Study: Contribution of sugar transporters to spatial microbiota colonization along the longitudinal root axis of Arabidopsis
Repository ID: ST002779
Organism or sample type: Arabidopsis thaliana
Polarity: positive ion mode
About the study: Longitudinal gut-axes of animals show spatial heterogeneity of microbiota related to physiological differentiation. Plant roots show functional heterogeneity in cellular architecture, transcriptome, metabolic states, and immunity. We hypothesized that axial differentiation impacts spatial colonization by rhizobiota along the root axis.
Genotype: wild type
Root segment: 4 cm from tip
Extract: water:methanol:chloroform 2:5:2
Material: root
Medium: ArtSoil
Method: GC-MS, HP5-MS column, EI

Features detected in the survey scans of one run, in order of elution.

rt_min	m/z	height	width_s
15.52	101.044	3.4e3	2
15.52	169.074	2.1e4	2
15.52	205.111	8.5e3	2
15.52	103.060	8.3e3	2
15.52	231.099	5.5e3	2
15.52	162.059	4.3e3	1
15.52	245.120	4.3e3	2
15.52	257.112	3.2e3	3
15.52	221.092	3.1e3	5
15.53	207.046	3.2e3	4
15.57	282.197	6.6e3	2
15.57	238.207	3.1e3	2
15.58	292.144	1.3e4	2
15.58	305.152	1.1e4	2
15.58	333.148	1.5e4	2
15.58	319.168	8.8e3	2
15.58	147.179	4.2e3	14
15.58	318.160	3.5e3	2
15.61	234.042	5.2e3	2
15.64	146.069	3.8e3	2
15.66	117.045	3.8e3	2
15.66	133.046	3.7e3	1
15.67	143.043	1.3e4	2
15.67	144.049	1.0e4	2
15.67	232.089	8.0e3	2
15.67	305.143	7.2e3	1
15.67	366.132	6.9e3	2
15.67	89.043	5.2e3	3
15.67	174.079	4.6e3	2
15.67	116.054	4.6e3	2
15.69	127.031	3.1e3	18
15.75	156.089	6.4e3	2
15.76	354.142	6.7e3	2
15.76	221.076	5.1e3	1
15.79	73.127	4.3e3	5
15.80	327.285	3.4e3	1
15.80	333.150	1.3e4	2
15.80	129.042	1.1e4	3
15.80	292.144	5.6e3	2
15.80	334.149	4.7e3	2
